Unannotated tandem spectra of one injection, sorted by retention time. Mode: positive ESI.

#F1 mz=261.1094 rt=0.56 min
261.1076 (100), 237.0314 (5), 225.0435 (6), 218.1361 (4), 216.0570 (6), 215.0375 (6), 197.0298 (7), 176.9821 (5), 174.0931 (10), 173.0223 (6), 166.0398 (6), 160.0793 (5), 155.0004 (4), 144.9634 (6), 139.0309 (8), 136.0673 (6), 129.0483 (5), 91.0363 (7)

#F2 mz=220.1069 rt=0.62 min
220.1092 (17), 214.9926 (3), 213.9763 (6), 195.0455 (4), 177.1231 (19), 176.1161 (100), 172.0112 (4), 164.0440 (5), 160.9586 (5), 158.0665 (4), 154.9284 (4), 150.0541 (6), 150.0255 (4), 147.0785 (4), 140.0956 (4), 139.0463 (5), 127.0341 (3), 86.0870 (4)

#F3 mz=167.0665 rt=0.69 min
167.0659 (42), 150.0662 (2), 149.0572 (2), 142.0326 (3), 131.0774 (2), 131.0465 (4), 125.9819 (5), 121.0793 (17), 120.0780 (100), 113.0121 (3), 108.0789 (4), 103.0495 (3), 102.9679 (4), 84.9544 (6)

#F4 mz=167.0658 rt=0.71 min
167.0668 (80), 162.0023 (3), 151.0913 (4), 148.9482 (4), 148.0363 (4), 146.0375 (5), 143.9944 (4), 143.9692 (8), 141.0248 (5), 139.0341 (5), 131.0397 (4), 125.0197 (4), 121.0808 (18), 120.0775 (100), 110.9711 (4), 105.0311 (5), 103.0507 (4), 84.9526 (9)

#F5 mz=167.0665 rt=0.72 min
167.0668 (100), 157.0859 (6), 155.0445 (10), 149.0542 (5), 143.9940 (14), 125.9816 (6), 123.0828 (7), 121.0788 (5), 120.0753 (17), 89.0565 (5), 84.9569 (27)

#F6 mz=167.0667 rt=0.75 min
167.0676 (100), 162.0065 (5), 152.0453 (7), 151.0926 (5), 149.0882 (4), 149.0150 (5), 146.0143 (7), 143.9944 (18), 141.0556 (16), 125.9797 (12), 120.9787 (5), 120.0752 (6), 110.0241 (6), 105.0281 (10), 102.9658 (6), 90.0161 (9), 84.9539 (13)

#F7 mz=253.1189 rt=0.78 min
253.1199 (100), 241.0166 (5), 239.9435 (4), 236.1162 (4), 235.0553 (4), 234.9683 (4), 229.0052 (7), 213.9284 (4), 206.1210 (4), 188.9987 (6), 186.0069 (5), 182.0139 (5), 179.0027 (6), 161.0974 (4), 139.0500 (12), 127.0711 (7), 112.9717 (4), 81.0637 (5)

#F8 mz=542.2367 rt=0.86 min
508.3783 (3), 476.8445 (2), 451.1500 (5), 428.4540 (3), 421.1148 (2), 403.9550 (4), 373.0075 (2), 365.1416 (3), 339.1077 (4), 338.1091 (16), 337.1046 (100), 289.9745 (3), 289.0220 (2), 260.7385 (4), 255.0838 (3), 229.1294 (5), 228.1193 (22), 226.9680 (3)

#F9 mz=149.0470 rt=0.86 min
132.0195 (28), 132.0032 (17), 110.0046 (21), 105.0274 (100), 93.0671 (17)

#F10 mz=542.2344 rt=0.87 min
438.9555 (2), 406.1471 (3), 398.8113 (2), 339.8210 (2), 338.1089 (22), 337.1045 (100), 337.0551 (2), 303.1178 (2), 302.0597 (2), 301.0117 (2), 252.9764 (2), 244.0874 (3), 229.1201 (2), 228.1214 (12), 227.0904 (5), 221.0583 (2), 201.0472 (2), 179.0651 (2)

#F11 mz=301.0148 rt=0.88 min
301.0162 (22), 291.0413 (6), 275.9886 (5), 265.8960 (5), 223.0538 (24), 222.0546 (17), 221.0575 (100), 204.0291 (9), 186.0921 (41), 185.0814 (13), 184.9447 (5), 181.0435 (6), 169.0561 (12), 157.0810 (20), 152.0408 (6), 151.0300 (5), 145.1048 (8), 124.0717 (9)

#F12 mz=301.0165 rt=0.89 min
301.0167 (17), 299.1095 (3), 241.0744 (3), 223.0560 (21), 223.0233 (3), 222.0597 (4), 221.0593 (100), 211.0608 (4), 204.0341 (4), 186.0932 (26), 179.0712 (3), 175.0240 (4), 168.9872 (3), 163.0592 (4), 157.0812 (9), 156.0566 (3), 151.0350 (3), 142.9347 (4)

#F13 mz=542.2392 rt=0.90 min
495.9668 (2), 487.5516 (2), 485.8997 (3), 446.0444 (3), 425.0735 (3), 419.0026 (2), 406.1864 (2), 380.0887 (3), 339.1086 (4), 338.1113 (25), 337.1056 (100), 299.1253 (3), 271.0412 (3), 240.1005 (2), 228.1190 (19), 206.1365 (3), 201.0343 (2), 160.0829 (2)

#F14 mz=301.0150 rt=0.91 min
299.1508 (5), 246.0459 (4), 233.9202 (4), 224.0559 (10), 223.0549 (23), 222.0569 (12), 221.0591 (100), 205.0445 (4), 194.9489 (6), 186.0858 (7), 183.1049 (4), 181.0461 (4), 177.0638 (5), 169.0501 (4), 158.0104 (4), 157.0833 (10), 142.0505 (4), 112.9891 (4)

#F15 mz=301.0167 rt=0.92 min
301.0178 (22), 261.9691 (3), 256.0804 (3), 231.0980 (3), 223.0549 (25), 222.0643 (18), 221.1463 (4), 221.0584 (100), 219.0436 (5), 204.0312 (5), 202.1074 (6), 189.0515 (3), 189.0301 (4), 186.0884 (34), 185.0803 (7), 184.0397 (3), 157.0818 (4), 144.9940 (3)

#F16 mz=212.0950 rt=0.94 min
212.0964 (10), 195.1210 (7), 195.1064 (6), 195.0503 (7), 193.1194 (6), 193.0433 (8), 188.0255 (6), 187.9624 (5), 175.0609 (6), 167.0682 (6), 158.9928 (5), 149.0566 (100), 143.9917 (6), 139.0334 (11), 133.0797 (10), 105.0312 (32), 91.0481 (6), 89.0511 (7)

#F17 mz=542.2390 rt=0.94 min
484.0050 (2), 465.9890 (2), 424.1194 (2), 391.9754 (2), 374.9730 (2), 339.1736 (2), 339.1080 (5), 338.1071 (16), 337.1046 (100), 336.1846 (2), 336.0405 (2), 332.1163 (2), 327.0392 (3), 301.0683 (2), 250.9641 (3), 239.1120 (3), 228.1200 (16), 215.1059 (2)

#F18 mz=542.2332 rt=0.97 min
463.1970 (3), 444.9487 (3), 431.0530 (3), 417.9952 (3), 392.0769 (3), 380.0957 (3), 376.0598 (3), 369.1548 (4), 360.4360 (2), 339.1149 (2), 338.1063 (26), 337.1048 (100), 335.1711 (4), 334.0563 (3), 313.0333 (3), 260.0572 (3), 229.0014 (3), 228.1221 (11)

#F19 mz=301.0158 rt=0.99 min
281.1230 (2), 272.0935 (3), 249.0729 (5), 233.0742 (2), 224.0546 (3), 223.0565 (15), 222.0620 (14), 221.0580 (100), 206.0270 (3), 205.0351 (4), 204.0361 (7), 187.0922 (3), 186.0882 (21), 185.0824 (4), 181.0525 (2), 167.1057 (3), 157.0829 (18), 152.0648 (3)

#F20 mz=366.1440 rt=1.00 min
338.1708 (19), 338.0445 (23), 301.0677 (18), 300.9160 (19), 298.1104 (27), 292.9136 (19), 285.0727 (26), 272.0186 (30), 271.0234 (33), 244.1078 (26), 233.0772 (100), 223.9031 (20), 223.0555 (26), 206.1414 (22), 183.9131 (24), 157.0891 (21), 135.9393 (23), 115.9551 (19)

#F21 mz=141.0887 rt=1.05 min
141.0896 (58), 131.0428 (9), 127.9126 (8), 127.0266 (10), 123.0782 (8), 116.9604 (6), 114.0601 (5), 113.0923 (6), 112.9548 (10), 99.0769 (16), 98.8651 (6), 97.9642 (5), 97.0614 (100), 95.0790 (10), 83.0807 (7)

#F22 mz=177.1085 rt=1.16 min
177.1114 (10), 159.0940 (27), 154.9268 (5), 153.0492 (8), 152.9596 (6), 144.0590 (5), 142.0900 (4), 141.0893 (100), 136.9315 (7), 133.0607 (4), 130.9999 (5), 129.0533 (4), 124.9990 (5), 123.0833 (7), 98.0644 (8), 97.0602 (28)

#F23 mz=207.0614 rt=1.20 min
207.0620 (100), 204.0239 (9), 194.0526 (6), 189.0831 (10), 184.9735 (11), 179.0044 (8), 171.0964 (7), 159.9548 (8), 153.0895 (9), 147.0744 (7), 146.0570 (7), 133.0594 (8), 125.0870 (5), 105.0293 (16), 95.0835 (9)

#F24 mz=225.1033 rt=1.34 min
213.9328 (47), 209.9297 (47), 203.1114 (62), 184.9910 (38), 179.0732 (51), 169.0216 (87), 168.1020 (64), 165.0475 (60), 163.9392 (100), 156.9735 (47), 154.0529 (53), 151.0354 (53), 148.0734 (47), 141.9517 (66), 132.9659 (45), 123.0768 (43), 105.0331 (53), 91.9420 (43)

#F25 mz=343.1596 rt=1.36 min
341.2721 (7), 325.9720 (6), 291.1749 (6), 283.8600 (6), 273.0386 (11), 267.0296 (9), 255.1257 (6), 254.1262 (8), 254.0761 (8), 236.9044 (8), 208.9926 (6), 165.1297 (6), 164.0799 (26), 163.0729 (100), 157.0816 (6), 140.9820 (6), 135.1185 (8), 105.0311 (43)

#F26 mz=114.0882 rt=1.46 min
114.0876 (100), 96.0781 (7), 90.9377 (7)

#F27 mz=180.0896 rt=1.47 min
180.0889 (70), 178.0502 (7), 175.1027 (6), 171.0843 (100), 162.0780 (13), 153.0769 (9), 151.0293 (11), 147.0421 (11), 146.0381 (6), 140.0458 (8), 135.0528 (10), 118.0258 (10), 92.9986 (6), 83.0459 (7)

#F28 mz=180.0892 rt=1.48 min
180.0895 (100), 173.0493 (6), 172.9467 (4), 171.0848 (93), 168.0861 (6), 162.0781 (15), 162.0179 (8), 157.9699 (6), 151.0643 (8), 143.1062 (9), 141.0221 (5), 135.0585 (4), 133.9803 (5), 129.9797 (4), 125.0937 (6), 118.0467 (6), 107.0822 (3), 105.0293 (4)

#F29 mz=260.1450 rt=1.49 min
244.1154 (13), 243.0263 (10), 232.0733 (8), 231.0725 (10), 215.0363 (13), 199.0547 (9), 181.0963 (10), 180.0905 (100), 171.0865 (50), 170.9702 (8), 158.9774 (13), 151.9716 (9), 150.9651 (9), 143.1027 (63), 139.0629 (9), 132.0980 (9), 130.0469 (11), 125.0972 (29)

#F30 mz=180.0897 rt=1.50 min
180.0897 (97), 175.8868 (4), 173.0506 (3), 171.1728 (4), 171.0853 (100), 168.0896 (11), 167.0842 (3), 162.0795 (4), 162.0604 (5), 145.0572 (3), 145.0169 (3), 143.1047 (3), 135.0508 (5), 127.0522 (3), 126.0954 (3), 126.0598 (3), 125.0884 (9), 121.0678 (3)

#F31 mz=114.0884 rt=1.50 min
114.0860 (100), 108.9532 (11), 100.9344 (5), 97.0588 (8), 90.9422 (10)

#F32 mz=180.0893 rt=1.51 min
180.0897 (69), 174.9549 (2), 173.0495 (4), 172.9834 (2), 171.0835 (100), 170.0655 (2), 168.0565 (3), 167.8796 (2), 162.0784 (6), 161.0599 (5), 161.0107 (2), 160.9440 (2), 159.0331 (2), 143.1047 (7), 139.9653 (2), 135.0573 (4), 125.0898 (5), 108.0880 (2)

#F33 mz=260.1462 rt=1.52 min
244.1120 (5), 243.0254 (8), 220.0976 (6), 217.0736 (17), 201.9970 (5), 198.1096 (5), 181.0841 (4), 180.0899 (100), 171.0836 (34), 162.0789 (9), 158.9872 (4), 144.1143 (7), 143.1008 (27), 132.0983 (9), 125.0913 (8), 100.9671 (6), 86.9689 (4), 85.0639 (7)

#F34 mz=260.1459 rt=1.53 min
244.0385 (6), 243.0308 (15), 223.0189 (3), 218.0853 (6), 217.0701 (10), 199.0608 (4), 181.1022 (7), 180.0896 (100), 176.9811 (4), 173.1950 (4), 171.8173 (3), 171.0847 (48), 150.0614 (3), 143.1031 (9), 142.9405 (4), 136.0699 (4), 132.0953 (6), 125.0901 (15)

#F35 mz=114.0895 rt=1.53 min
114.0885 (100), 108.9526 (4), 100.9304 (3), 97.0609 (3), 90.9457 (9), 85.0597 (3)

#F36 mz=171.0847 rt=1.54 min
171.0850 (100), 160.0553 (7), 159.0448 (6), 158.0352 (5), 155.9725 (5), 155.0383 (5), 154.1021 (4), 153.0898 (7), 150.0303 (8), 147.0066 (5), 144.0393 (5), 143.9722 (5), 143.1102 (5), 129.0264 (6), 125.0932 (14), 84.9571 (6), 83.0446 (10), 81.0635 (7)

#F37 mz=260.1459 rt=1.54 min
243.0337 (6), 235.0818 (7), 231.0761 (6), 217.0784 (4), 201.0669 (4), 199.0651 (7), 180.8348 (4), 180.0897 (100), 171.9709 (4), 171.0837 (48), 144.1066 (4), 143.1066 (27), 132.0974 (9), 125.0921 (13), 118.0430 (4), 100.9289 (4), 86.0932 (11), 83.0874 (4)

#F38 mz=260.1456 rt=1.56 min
243.0293 (11), 241.0375 (3), 235.0889 (3), 231.0787 (5), 215.0336 (3), 201.0660 (3), 199.0622 (3), 198.1147 (3), 180.0881 (100), 171.0857 (52), 162.0827 (4), 144.1048 (4), 144.0603 (4), 143.1038 (20), 132.1006 (7), 132.0781 (3), 125.0942 (8), 86.0928 (5)

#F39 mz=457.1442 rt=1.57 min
457.1472 (24), 439.1312 (7), 421.1146 (6), 402.0484 (7), 317.0486 (7), 316.0471 (9), 315.0423 (100), 314.0659 (11), 312.9692 (11), 299.1431 (7), 298.8380 (7), 297.1412 (11), 297.0390 (65), 295.0092 (9), 293.1683 (8), 227.0927 (6), 183.0924 (7), 149.0658 (13)

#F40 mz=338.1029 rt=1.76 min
338.1054 (73), 336.0956 (3), 328.0268 (4), 319.1441 (3), 303.8850 (2), 297.3681 (3), 295.0233 (4), 251.8492 (3), 210.0362 (4), 209.0547 (2), 182.0837 (8), 181.0833 (100), 181.0401 (2), 179.0658 (5), 167.1200 (4), 120.0755 (3), 107.0784 (3), 105.0279 (3)

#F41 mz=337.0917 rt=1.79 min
318.0562 (3), 314.0289 (3), 266.9822 (3), 261.0364 (5), 257.0882 (3), 253.0488 (3), 245.0783 (3), 229.0528 (4), 225.0415 (3), 209.0811 (3), 183.0958 (4), 182.0847 (6), 181.0826 (100), 180.0544 (3), 177.0454 (4), 141.0892 (4)

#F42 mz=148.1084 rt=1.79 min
148.1085 (100), 137.0519 (28), 129.0520 (49), 125.0420 (60), 112.9503 (28), 105.0324 (65)

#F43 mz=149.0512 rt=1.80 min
146.0356 (26), 126.0420 (95), 122.0183 (17), 121.0634 (24), 118.0450 (17), 117.0379 (21), 116.0242 (31), 115.0136 (25), 113.9564 (18), 105.0304 (100), 96.9930 (19), 96.9761 (23), 84.9528 (22)

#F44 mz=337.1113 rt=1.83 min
335.0703 (5), 322.2570 (5), 296.8940 (5), 279.1317 (5), 259.0948 (7), 244.9495 (9), 237.0350 (5), 217.0458 (5), 210.9352 (4), 195.0230 (4), 186.1291 (5), 181.0827 (100), 164.9169 (4), 153.0420 (4), 145.0501 (5), 140.1050 (4), 131.9731 (6), 126.0416 (6)

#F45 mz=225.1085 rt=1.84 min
225.1104 (100), 209.1426 (8), 208.1033 (10), 207.1407 (10), 207.0913 (11), 192.0750 (10), 179.0865 (14), 178.0769 (14), 163.0374 (10), 160.0607 (11), 145.0431 (10), 141.9586 (12), 131.0812 (7), 128.9487 (8), 127.1120 (8), 123.0390 (7), 105.0317 (8), 90.9520 (9)

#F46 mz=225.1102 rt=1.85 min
225.1090 (100), 219.0540 (10), 210.0881 (5), 207.1417 (7), 158.0367 (6), 143.9327 (7), 135.1123 (7), 131.0350 (7), 128.0391 (8), 125.0924 (8)

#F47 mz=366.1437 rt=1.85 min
366.1399 (100), 353.0469 (18), 343.1076 (14), 343.0395 (12), 342.9118 (14), 332.0863 (14), 321.9757 (11), 319.0539 (11), 317.0551 (14), 288.0524 (11), 233.0800 (15), 230.0770 (12), 213.1108 (16), 209.0793 (53), 198.0889 (16), 197.0527 (10), 181.0839 (41), 179.0679 (16)

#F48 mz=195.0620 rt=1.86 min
195.0591 (100), 172.9516 (9), 166.9704 (6), 159.1191 (11), 148.9406 (8), 136.9284 (8), 135.0449 (11), 133.0831 (5), 129.0774 (10), 125.0927 (6), 105.0319 (7), 98.9808 (9), 89.0543 (7)

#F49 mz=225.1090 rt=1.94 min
225.1104 (100), 208.1416 (6), 207.1232 (8), 207.0972 (18), 183.9199 (5), 157.9730 (7), 151.0719 (5), 132.0819 (7), 83.9237 (7)

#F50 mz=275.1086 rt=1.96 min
275.1083 (100), 259.1111 (22), 258.0800 (6), 256.1027 (6), 247.0827 (5), 234.9815 (7), 213.9191 (5), 202.1373 (7), 197.0309 (8), 185.1529 (5), 183.0059 (7), 181.1198 (8), 178.0468 (7), 177.1252 (5), 174.9678 (10), 111.0464 (8), 106.0320 (5), 88.0418 (6)

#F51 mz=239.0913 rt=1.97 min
239.0920 (8), 237.0753 (7), 207.0513 (8), 179.0694 (8), 177.1093 (16), 168.0317 (8), 163.0723 (11), 155.0700 (8), 151.0931 (12), 149.0976 (8), 136.1117 (8), 134.0872 (10), 133.0844 (59), 133.0599 (7), 126.0502 (9), 105.0305 (8), 90.0649 (7), 89.0556 (100)

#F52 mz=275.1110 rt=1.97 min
275.1093 (100), 259.1233 (8), 240.1304 (7), 239.0570 (5), 235.1002 (7), 234.9510 (5), 228.1610 (5), 217.1023 (10), 200.0511 (5), 195.0636 (6), 193.0820 (5), 184.0230 (8), 183.1021 (5), 153.0595 (6), 143.1034 (5), 142.0310 (6), 138.0501 (6), 105.0306 (6)

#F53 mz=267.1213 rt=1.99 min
267.1212 (100), 251.1283 (7), 250.0615 (6), 249.1042 (7), 249.0766 (5), 245.0464 (6), 244.9208 (5), 223.0963 (4), 215.0274 (5), 211.0801 (5), 210.0768 (6), 173.9831 (6), 161.8987 (5), 143.0700 (6), 139.0730 (5), 130.9979 (4), 122.0594 (6), 95.0804 (8)

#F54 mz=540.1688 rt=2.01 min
537.1781 (10), 537.1398 (8), 491.4423 (8), 485.9717 (16), 383.0934 (20), 369.1350 (11), 338.1097 (20), 337.1013 (100), 304.0895 (19), 303.0842 (48), 296.0997 (8), 273.0847 (11), 243.0847 (9), 226.1154 (15), 225.1096 (53), 225.0522 (12), 189.0861 (9), 165.0923 (10)

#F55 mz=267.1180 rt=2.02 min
250.0569 (52), 248.1337 (39), 244.8984 (36), 237.1537 (39), 227.0183 (71), 221.1474 (50), 220.1359 (46), 216.9738 (71), 209.0690 (34), 207.0590 (36), 204.9774 (34), 201.9622 (46), 191.0859 (59), 167.0645 (48), 162.0416 (38), 160.9885 (100), 157.1023 (45), 95.0439 (36)

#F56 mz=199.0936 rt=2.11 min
199.0954 (100), 190.0782 (8), 183.1042 (13), 182.0821 (15), 181.0850 (78), 180.1335 (6), 176.9747 (8), 166.0527 (8), 159.9541 (6), 158.9557 (6), 155.1025 (8), 152.0379 (5), 135.9491 (8), 121.9564 (6), 99.0392 (5), 98.0628 (5), 97.0631 (9), 93.0662 (6)

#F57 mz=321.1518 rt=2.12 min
321.1527 (100), 319.1308 (9), 304.1531 (9), 303.1431 (65), 301.1078 (3), 298.0749 (5), 277.0901 (4), 267.1696 (4), 256.0606 (5), 251.0858 (3), 226.9567 (4), 207.1045 (4), 205.0271 (4), 188.1283 (5), 169.0548 (4), 148.0786 (4), 139.0381 (4), 99.0755 (3)

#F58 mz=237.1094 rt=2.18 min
237.1130 (100), 224.0761 (8), 220.0637 (8), 220.0290 (6), 219.0273 (6), 203.9381 (6), 202.0873 (6), 197.0588 (8), 193.0841 (6), 181.0968 (7), 176.0353 (8), 173.0945 (7), 163.0730 (8), 162.9131 (9), 158.0462 (6), 154.0910 (6), 151.0352 (7), 141.0772 (8)

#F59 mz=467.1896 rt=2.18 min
467.1918 (100), 465.2076 (5), 435.1359 (9), 318.1168 (5), 305.1482 (5), 303.0462 (6), 269.1838 (6), 269.1327 (5), 267.1221 (14), 265.1492 (5), 263.0855 (9), 261.0925 (7), 225.1122 (5), 225.0698 (6), 166.0915 (5), 165.0548 (5), 149.0567 (7), 121.1037 (5)

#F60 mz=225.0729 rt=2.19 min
225.0716 (100), 219.0730 (7), 217.0747 (12), 207.1085 (17), 207.0884 (10), 197.0763 (10), 191.1334 (8), 181.0516 (15), 179.9607 (11), 179.0660 (8), 167.0680 (12), 163.0672 (11), 147.1197 (13), 146.0555 (7), 143.9543 (9), 139.1138 (11), 107.0911 (9), 99.0404 (16)

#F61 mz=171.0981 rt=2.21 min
171.0981 (100), 156.0291 (2), 153.0922 (3), 151.0638 (2), 144.0464 (6), 142.0527 (3), 139.0393 (2), 135.9483 (3), 127.0711 (2), 125.0521 (3), 121.0462 (3), 113.0542 (3), 111.0412 (2), 110.0304 (2), 109.0989 (4), 109.0249 (2), 99.0453 (3)

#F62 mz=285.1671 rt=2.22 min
285.1676 (100), 283.1519 (38), 283.1151 (15), 270.0847 (9), 267.1585 (14), 252.0543 (13), 249.1136 (8), 246.0022 (9), 227.0941 (8), 215.0541 (9), 211.0986 (8), 210.0631 (10), 195.1005 (10), 185.0797 (8), 170.0430 (11), 169.0394 (8), 168.0136 (9), 107.0831 (9)

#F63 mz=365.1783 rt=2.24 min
365.1798 (100), 363.1639 (9), 349.1745 (3), 348.1707 (8), 347.1693 (33), 324.2075 (5), 324.0519 (3), 301.1279 (2), 294.0896 (5), 287.0984 (3), 286.0845 (2), 276.1472 (3), 262.0663 (2), 219.0158 (3), 204.0419 (2), 187.0812 (3), 186.0850 (6), 185.0805 (7)

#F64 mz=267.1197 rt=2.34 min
267.1209 (100), 265.1437 (3), 250.1408 (5), 249.0947 (3), 248.0913 (7), 226.1405 (4), 218.0527 (4), 209.0757 (3), 208.0907 (4), 205.1246 (5), 205.0847 (3), 173.0765 (3), 168.0753 (3), 167.1048 (3), 152.0764 (3), 125.0939 (3), 87.0732 (4), 85.0618 (4)

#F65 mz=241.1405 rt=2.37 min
241.1400 (100), 224.0924 (3), 224.0647 (3), 223.1317 (3), 222.9908 (4), 214.0716 (3), 212.0953 (5), 207.1392 (7), 197.1325 (4), 195.1000 (4), 194.0834 (3), 193.0603 (3), 166.0562 (3), 153.0885 (3), 151.0783 (3), 126.0516 (17), 111.0389 (3), 95.0435 (3)

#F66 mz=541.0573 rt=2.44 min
481.2462 (4), 480.2527 (7), 479.2502 (39), 377.1559 (6), 343.1077 (4), 337.1097 (11), 325.1027 (5), 284.1604 (7), 283.1517 (100), 281.1326 (19), 279.1206 (5), 273.0334 (4), 272.0372 (6), 271.0322 (74), 269.1355 (7), 267.1619 (11), 181.0495 (21), 156.0092 (14)

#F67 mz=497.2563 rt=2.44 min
497.2574 (100), 495.2502 (3), 480.2509 (4), 479.2449 (10), 456.2888 (5), 454.1969 (3), 453.2031 (11), 349.1458 (3), 309.1363 (3), 283.1543 (19), 282.1374 (3), 281.1374 (6), 273.0248 (3), 271.0290 (4), 267.1460 (3), 233.0733 (3), 225.1084 (3), 181.0502 (7)

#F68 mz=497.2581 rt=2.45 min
497.2554 (100), 495.2448 (11), 479.2434 (20), 453.2013 (12), 337.1013 (5), 309.1298 (8), 295.1256 (4), 284.1537 (6), 283.1527 (16), 281.1387 (15), 267.1686 (4), 267.1228 (4), 251.1212 (3), 249.1136 (9), 237.1023 (5), 225.1559 (4), 209.0780 (4), 181.0487 (10)

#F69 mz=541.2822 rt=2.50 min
541.2837 (100), 539.1817 (28), 523.2717 (15), 497.2260 (8), 338.1057 (7), 337.1086 (18), 313.0902 (7), 297.1689 (8), 295.0797 (7), 283.1511 (52), 281.1350 (26), 267.1602 (15), 249.1123 (24), 225.1101 (9), 211.0664 (5), 181.0481 (10), 169.0509 (7), 151.0377 (49)

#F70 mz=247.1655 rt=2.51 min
247.1648 (100), 237.1055 (6), 231.1216 (5), 215.1364 (6), 211.1174 (6), 211.0630 (5), 211.0243 (8), 205.0862 (7), 197.1213 (7), 191.0104 (5), 172.1307 (9), 169.0830 (11), 155.1019 (6), 154.1210 (7), 119.0872 (7), 115.0731 (5), 115.0497 (6), 110.0510 (5)

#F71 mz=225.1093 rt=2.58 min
225.1085 (100), 209.1501 (29), 208.1408 (10), 207.1378 (30), 207.0994 (8), 204.0948 (9), 191.1036 (13), 179.0857 (8), 173.0750 (7), 167.0701 (7), 161.1335 (9), 149.0914 (13), 141.0904 (16), 123.1183 (8), 121.0979 (12), 99.0772 (8), 99.0395 (77), 91.0494 (9)

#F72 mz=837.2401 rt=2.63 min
575.2087 (2), 289.0217 (1), 288.0194 (4), 287.0184 (33), 286.0251 (14), 285.0208 (100), 267.1213 (6), 251.1220 (1), 250.1164 (2), 249.1120 (9), 156.0099 (14)

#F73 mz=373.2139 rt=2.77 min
212.1720 (13), 211.1691 (100), 194.1644 (5), 193.1576 (38), 191.1424 (4), 177.1117 (4), 175.1462 (18), 151.1469 (4), 151.1117 (5), 149.1294 (5), 144.0748 (4), 137.0945 (13), 135.1150 (31), 133.0972 (9), 119.0820 (10), 109.0976 (11), 95.0821 (5), 89.0548 (6)

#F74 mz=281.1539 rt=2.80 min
279.1553 (15), 268.0945 (19), 263.1270 (18), 263.0798 (36), 221.1116 (15), 188.1148 (17), 187.1117 (81), 183.0805 (15), 171.1223 (16), 165.0905 (17), 161.0912 (24), 147.0773 (75), 133.0625 (92), 126.9795 (18), 123.0351 (14), 108.0498 (17), 107.0458 (100), 99.0406 (20)

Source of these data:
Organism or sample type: Homo sapiens
MS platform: maXis
Sample: clinical group: healthy; material: skin
Dataset: DrugMetabolism
